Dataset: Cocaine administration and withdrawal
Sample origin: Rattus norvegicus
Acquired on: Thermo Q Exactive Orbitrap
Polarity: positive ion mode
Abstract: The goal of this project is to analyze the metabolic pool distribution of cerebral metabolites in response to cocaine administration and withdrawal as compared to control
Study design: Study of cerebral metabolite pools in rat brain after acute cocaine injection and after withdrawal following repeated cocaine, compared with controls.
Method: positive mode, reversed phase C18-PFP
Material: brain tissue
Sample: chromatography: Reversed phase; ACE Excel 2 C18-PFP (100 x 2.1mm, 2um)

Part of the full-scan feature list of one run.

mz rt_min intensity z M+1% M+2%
903.0 0.65 6.1e4 1 85 -
940.1 0.65 5.8e4 - - -
523.7 0.65 5.8e4 - - -
770.9 0.65 5.6e4 1 38 -
621.4 0.65 5.4e4 - - -
606.9 0.65 5.3e4 - - -
539.7 0.65 4.9e4 - - -
867.1 0.65 4.9e4 - - -
983.0 0.65 4.8e4 - - -
883.3 0.65 4.5e4 - - -
773.4 0.65 4.2e4 - - -
433.9 0.65 3.7e4 - - -
340.8 0.65 1.0e5 - - -
309.0 0.65 1.0e5 - - -
215.1 0.65 1.0e5 - - -
361.9 0.65 8.2e4 - - -
441.2 0.65 8.2e4 - - -
837.1 0.65 7.1e4 - - -
959.3 0.65 5.9e4 - - -
680.8 0.65 5.9e4 - - -
744.7 0.65 5.4e4 - - -
281.4 0.65 5.3e4 - - -
927.6 0.65 4.8e4 - - -
836.0 0.65 4.8e4 - - -
712.7 0.65 4.5e4 - - -
438.7 0.65 3.8e4 - - -
999.6 0.65 3.5e4 - - -
907.1 0.65 3.3e4 - - -
753.5 0.65 3.1e4 - - -
270.0 0.66 1.4e5 - - -
362.8 0.66 6.5e4 - - -
431.0 0.66 5.0e4 - - -
245.0 0.66 4.7e4 - - -
84.2 0.66 4.3e4 - - -
805.7 0.66 3.7e4 - - -
976.3 0.66 3.4e4 - - -
816.5 0.66 3.1e4 - - -
272.7 0.66 1.0e5 - - -
276.3 0.66 7.4e4 - - -
333.4 0.66 6.6e4 - - -
313.1 0.66 5.8e4 - - -
370.9 0.66 4.9e4 - - -
387.8 0.66 2.9e4 - - -
299.9 0.67 1.2e5 - - -
295.0 0.67 6.5e4 - - -
306.1 0.67 6.3e4 - - -
291.2 0.67 6.2e4 - - -
208.0 0.67 5.8e4 - - -
326.4 0.67 4.9e4 - - -
314.0 0.67 4.3e4 - - -
319.9 0.68 8.7e4 - - -
355.9 0.68 8.3e4 - - -
481.8 0.68 6.3e4 - - -
319.1 0.68 3.9e4 - - -
230.1 0.68 3.2e4 - - -
342.9 0.68 1.4e5 1 28 -
252.1 0.68 1.2e5 - - -
174.2 0.68 1.2e5 - - -
265.1 0.68 1.1e5 - - -
349.2 0.68 1.1e5 - - -
202.1 0.68 1.1e5 - - -
378.1 0.68 1.0e5 1 16 -
465.7 0.68 1.0e5 - - -
233.1 0.68 3.4e4 - - -
181.0 0.69 1.0e5 - - -
195.0 0.69 8.6e4 - - -
374.9 0.69 7.2e4 1 33 -
472.8 0.69 6.1e4 - - -
268.1 0.69 5.7e4 - - -
218.2 0.69 5.2e4 - - -
338.1 0.69 4.4e4 - - -
177.2 0.69 4.2e4 - - -
376.7 0.69 3.5e4 - - -
432.7 0.69 3.3e4 - - -
302.0 0.70 1.4e5 1 21 -
352.9 0.70 1.0e5 1 18 -
159.1 0.70 8.3e4 - - -
261.1 0.70 7.4e4 - - -
197.1 0.70 5.5e4 - - -
383.9 0.70 4.2e4 1 25 -
345.9 0.70 3.8e4 - - -
368.8 0.70 3.4e4 - - -
99.1 0.70 1.4e5 1 10 -
247.2 0.70 1.2e5 - - -
262.1 0.70 7.1e4 - - -
490.0 0.70 4.6e4 1 34 -
214.2 0.70 4.1e4 - - -
123.2 0.70 3.3e4 - - -
529.7 0.71 1.2e5 1 35 -
304.3 0.71 1.1e5 1 28 -
403.0 0.71 8.2e4 1 29 21
522.6 0.71 8.2e4 - - -
131.2 0.71 6.4e4 - - -
179.2 0.71 3.5e4 - - -
455.0 0.71 3.3e4 - - -
422.8 0.71 3.0e4 - - -
196.0 0.72 1.5e5 - - -
324.9 0.72 1.4e5 1 24 -
715.8 0.72 1.1e5 1 25 -
666.7 0.72 1.1e5 1 32 14
698.9 0.72 9.5e4 1 42 -
648.8 0.72 5.6e4 - - -
264.7 0.72 5.0e4 - - -
796.9 0.72 4.8e4 - - -
266.1 0.72 4.6e4 - - -
714.7 0.72 4.4e4 - - -
511.8 0.72 4.0e4 1 25 -
676.7 0.72 3.7e4 - - -
373.2 0.72 3.2e4 - - -
546.9 0.72 3.1e4 1 36 -
684.2 0.72 1.4e5 - - -
446.0 0.72 1.2e5 1 29 -
328.1 0.72 1.2e5 - - -
374.2 0.72 9.4e4 - - -
134.1 0.72 9.3e4 - - -
698.2 0.72 4.3e4 - - -
957.0 0.72 3.5e4 - - -
782.0 0.73 6.4e4 - - -
643.8 0.73 6.0e4 - - -
667.1 0.73 4.4e4 - - -
787.7 0.73 4.2e4 - - -
417.0 0.73 4.0e4 - - -
207.1 0.74 1.3e5 - - -
503.8 0.74 1.1e5 - - -
157.1 0.74 5.1e4 - - -
457.2 0.74 4.7e4 - - -
382.9 0.74 4.5e4 - - -
472.1 0.74 3.9e4 - - -
580.9 0.74 3.5e4 - - -
572.7 0.74 3.5e4 1 42 17
846.7 0.75 6.6e4 1 41 -
864.0 0.75 3.4e4 - - -
239.2 0.76 1.0e5 1 19 -
126.0 0.76 9.4e4 - - -
237.1 0.76 7.5e4 - - -
863.5 0.76 7.0e4 - - -
620.0 0.76 6.4e4 1 50 -
329.9 0.76 3.3e4 - - -
284.9 0.76 3.2e4 - - -
161.1 0.76 1.2e5 - - -
219.1 0.77 9.4e4 - - -
238.1 0.77 8.0e4 - - -
154.1 0.77 5.2e4 - - -
277.2 0.77 3.6e4 - - -
220.1 0.77 3.3e4 - - -
488.0 0.77 3.0e4 - - -
124.4 0.78 1.3e5 - - -
266.1 0.78 1.3e5 - - -
235.2 0.78 9.9e4 1 20 -
343.1 0.78 8.6e4 - - -
311.2 0.78 6.6e4 - - -
137.2 0.78 4.4e4 - - -
293.2 0.78 3.0e4 - - -
525.1 0.78 9.0e4 - - -
369.9 0.78 5.7e4 - - -
606.7 0.78 5.3e4 1 44 -
224.1 0.78 3.4e4 - - -
251.2 0.78 3.2e4 - - -
562.0 0.79 7.3e4 1 32 -
352.9 0.79 6.7e4 1 28 26
315.1 0.79 4.1e4 1 29 -
536.1 0.79 3.8e4 - - -
758.0 0.80 4.7e4 - - -
811.9 0.80 3.3e4 - - -
428.7 0.80 1.1e5 1 19 8
248.2 0.80 5.6e4 - - -
309.1 0.80 4.3e4 - - -
564.6 0.80 3.5e4 - - -
913.2 0.80 3.3e4 - - -
348.9 0.81 4.0e4 1 20 -
428.1 0.81 3.3e4 - - -
651.0 0.81 3.1e4 1 30 -
678.9 0.82 1.1e5 1 35 10
276.2 0.82 9.2e4 - - -
203.1 0.82 8.5e4 - - -
486.0 0.82 6.6e4 - - -
990.8 0.82 6.6e4 1 56 9
325.1 0.82 5.4e4 1 26 15
504.0 0.82 7.4e4 - - -
602.9 0.82 6.4e4 1 31 16
784.2 0.82 3.3e4 1 61 -
809.9 0.83 8.2e4 1 47 -
577.5 0.83 2.9e4 - - -
103.2 0.84 5.9e4 - - -
295.2 0.84 4.5e4 - - -
212.2 0.85 5.6e4 - - -
123.1 0.86 1.3e5 - - -
391.1 0.87 4.0e4 1 40 -
130.2 0.88 7.0e4 - - -
351.2 0.88 5.8e4 - - -
129.2 0.89 7.1e4 - - -
764.8 0.89 5.8e4 1 35 27
720.0 0.89 4.4e4 1 32 -
648.7 0.90 8.5e4 1 36 14
180.1 0.90 6.8e4 - - -
267.2 0.90 5.4e4 - - -
143.2 0.90 5.3e4 - - -
337.1 0.90 3.0e4 1 27 -
249.2 0.91 8.5e4 1 20 -
212.1 0.91 2.9e4 - - -
136.1 0.93 1.4e5 - - -
416.8 0.93 1.3e5 1 19 6
368.9 0.93 4.9e4 1 23 -
277.2 0.93 3.6e4 - - -
141.1 0.94 1.1e5 - - -
256.2 0.94 4.5e4 - - -
231.1 0.94 3.2e4 - - -
348.3 0.94 3.2e4 - - -
154.1 0.94 4.2e4 - - -
534.0 0.95 1.1e5 1 24 10
207.1 0.95 8.9e4 1 15 -
247.2 0.95 3.7e4 - - -
455.9 0.96 3.9e4 - - -
158.4 0.96 3.2e4 - - -
210.0 0.97 9.3e4 - - -
318.8 0.97 3.7e4 - - -
909.9 0.97 3.5e4 1 41 -
297.9 0.97 3.0e4 - - -
360.5 0.98 1.1e5 1 23 -
112.2 0.98 4.2e4 - - -
388.7 0.98 3.5e4 1 36 20
177.2 0.98 3.4e4 - - -
303.7 0.98 3.0e4 - - -
265.2 0.98 5.4e4 - - -
233.2 0.99 5.4e4 - - -
425.0 0.99 4.7e4 1 30 -
281.8 0.99 2.9e4 - - -
157.2 1.00 5.7e4 - - -
91.2 1.00 4.6e4 - - -
946.1 1.01 6.8e4 1 39 21
219.1 1.01 4.5e4 - - -
242.6 1.01 3.6e4 - - -
164.1 1.01 7.7e4 - - -
946.0 1.01 7.3e4 1 37 20
837.4 1.01 3.7e4 1 76 -
148.1 1.02 9.5e4 - - -
104.2 1.02 4.6e4 - - -
856.9 1.02 2.9e4 - - -
217.1 1.03 1.0e5 1 25 -
113.1 1.03 9.4e4 - - -
182.0 1.03 7.5e4 - - -
926.6 1.03 3.6e4 - - -
245.1 1.03 8.3e4 - - -
810.9 1.04 1.1e5 1 34 13
642.1 1.04 9.6e4 - - -
324.0 1.04 6.8e4 - - -
648.7 1.04 4.6e4 1 28 -
855.9 1.04 4.3e4 - - -
227.6 1.05 8.1e4 - - -
641.6 1.05 8.0e4 - - -
856.4 1.05 3.7e4 - - -
300.4 1.05 3.3e4 - - -
454.2 1.06 6.2e4 1 23 -
162.1 1.06 3.7e4 - - -
168.1 1.07 8.7e4 - - -
313.8 1.07 6.5e4 1 24 -
204.1 1.07 6.4e4 - - -
882.0 1.07 4.3e4 - - -
230.1 1.07 3.5e4 - - -
252.2 1.07 3.0e4 - - -
203.2 1.08 1.2e5 - - -
192.2 1.08 6.2e4 - - -
997.4 1.08 6.0e4 - - -
332.1 1.08 3.8e4 - - -
921.7 1.08 3.1e4 1 64 -
344.8 1.09 4.7e4 - - -
843.6 1.09 4.0e4 - - -
930.2 1.09 3.7e4 - - -
935.7 1.09 3.6e4 1 61 -
927.9 1.09 3.1e4 - - -
352.8 1.09 9.4e4 1 30 -
193.0 1.09 3.6e4 - - -
521.5 1.09 3.3e4 - - -
343.7 1.09 3.1e4 - - -
369.8 1.09 2.9e4 - - -
840.1 1.10 9.0e4 - - -
671.4 1.10 7.3e4 - - -
933.5 1.10 7.0e4 - - -
925.1 1.10 6.1e4 1 46 -
981.1 1.10 3.9e4 - - -
932.9 1.10 3.0e4 - - -
327.7 1.11 8.9e4 1 16 -
187.0 1.11 6.7e4 - - -
916.2 1.11 3.7e4 1 75 -
304.1 1.11 7.4e4 - - -
136.2 1.11 7.4e4 - - -
908.5 1.11 6.3e4 1 62 -
212.9 1.11 6.2e4 - - -
984.1 1.11 5.5e4 - - -
907.4 1.11 2.9e4 - - -
488.0 1.12 1.5e5 - - -
296.8 1.12 7.2e4 1 18 -
984.7 1.12 7.0e4 - - -
982.3 1.12 4.4e4 - - -
823.8 1.12 4.0e4 - - -
485.7 1.12 4.5e4 - - -
300.6 1.12 4.3e4 - - -
300.1 1.12 3.5e4 - - -
261.1 1.13 7.3e4 - - -
294.2 1.13 4.7e4 - - -
286.1 1.13 4.5e4 - - -
316.8 1.13 4.4e4 1 27 -
230.2 1.14 1.4e5 1 18 -
250.1 1.14 9.7e4 1 18 -
262.2 1.14 6.3e4 - - -
454.1 1.14 6.3e4 1 28 9
227.5 1.14 5.8e4 - - -
415.8 1.14 5.7e4 - - -
215.3 1.14 5.0e4 - - -
216.2 1.14 3.3e4 - - -
289.0 1.14 2.9e4 - - -
258.1 1.14 8.1e4 - - -
113.3 1.14 4.4e4 - - -
247.2 1.14 3.4e4 - - -
224.1 1.15 5.9e4 - - -
80.2 1.16 4.7e4 - - -
210.0 1.16 3.2e4 - - -
88.1 1.16 8.5e4 - - -
990.2 1.17 6.4e4 - - -
594.2 1.18 4.5e4 - - -
159.2 1.19 3.4e4 - - -
324.0 1.19 1.4e5 - - -
596.3 1.20 4.2e4 - - -
338.7 1.20 3.6e4 1 23 -
585.6 1.20 3.5e4 1 25 -
595.0 1.20 3.5e4 - - -
211.1 1.21 4.8e4 - - -
677.8 1.21 4.3e4 - - -
286.3 1.21 3.5e4 - - -
685.3 1.21 2.9e4 - - -
666.5 1.22 1.3e5 - - -
667.3 1.22 1.1e5 - - -
658.7 1.22 8.4e4 1 8 -
972.8 1.22 5.5e4 - - -
684.4 1.22 3.8e4 - - -
649.1 1.23 9.2e4 - - -
810.9 1.23 6.7e4 - - -
317.4 1.24 1.4e5 1 22 -
258.2 1.24 8.3e4 - - -
729.9 1.24 6.5e4 1 46 17
460.0 1.24 6.2e4 1 33 14
846.9 1.24 5.5e4 - - -
738.3 1.24 5.2e4 - - -
325.0 1.24 4.9e4 1 19 18
657.4 1.24 3.9e4 - - -
175.2 1.24 3.5e4 - - -
910.5 1.24 1.2e5 1 24 -
341.9 1.24 6.6e4 - - -
811.4 1.24 6.0e4 - - -
406.1 1.24 4.0e4 1 29 -
847.4 1.24 3.6e4 1 61 -
905.2 1.25 5.6e4 - - -
896.2 1.25 4.4e4 - - -
839.5 1.25 3.6e4 1 32 -
158.3 1.25 3.2e4 - - -
927.7 1.25 3.0e4 1 61 -
819.2 1.25 3.0e4 - - -
903.9 1.25 2.9e4 - - -
812.0 1.25 2.9e4 - - -
904.7 1.26 1.3e5 - - -
985.4 1.26 1.2e5 - - -
986.1 1.26 1.1e5 - - -
974.2 1.26 6.7e4 1 46 14
972.2 1.26 5.9e4 - - -
360.1 1.26 5.9e4 1 25 -
891.9 1.26 4.6e4 1 53 -
900.3 1.26 3.5e4 - - -
978.3 1.26 3.2e4 - - -
902.8 1.26 3.2e4 - - -
281.9 1.27 8.0e4 - - -
138.4 1.27 5.6e4 - - -
972.6 1.27 5.1e4 1 84 -
892.2 1.27 3.5e4 1 69 -
146.3 1.27 8.7e4 - - -
999.7 1.27 7.3e4 - - -
478.2 1.27 4.8e4 1 29 -
161.4 1.28 5.8e4 - - -
177.1 1.28 4.7e4 - - -
200.1 1.28 3.2e4 - - -
223.1 1.28 1.4e5 - - -
353.7 1.28 8.6e4 1 31 -
376.2 1.28 6.3e4 - - -
369.0 1.28 6.2e4 - - -
205.2 1.28 6.2e4 - - -
269.2 1.28 5.0e4 - - -
330.7 1.28 4.4e4 - - -
253.2 1.28 3.6e4 - - -
369.9 1.28 3.5e4 - - -
387.2 1.29 1.1e5 1 15 -
222.2 1.29 4.7e4 - - -
129.2 1.29 4.1e4 - - -
298.2 1.30 3.2e4 - - -
148.1 1.30 6.8e4 - - -
193.2 1.30 5.3e4 - - -
217.1 1.30 3.7e4 - - -
157.2 1.31 7.1e4 - - -
242.2 1.31 4.8e4 - - -
189.2 1.31 3.7e4 - - -
207.1 1.31 2.9e4 - - -
375.1 1.31 1.4e5 - - -
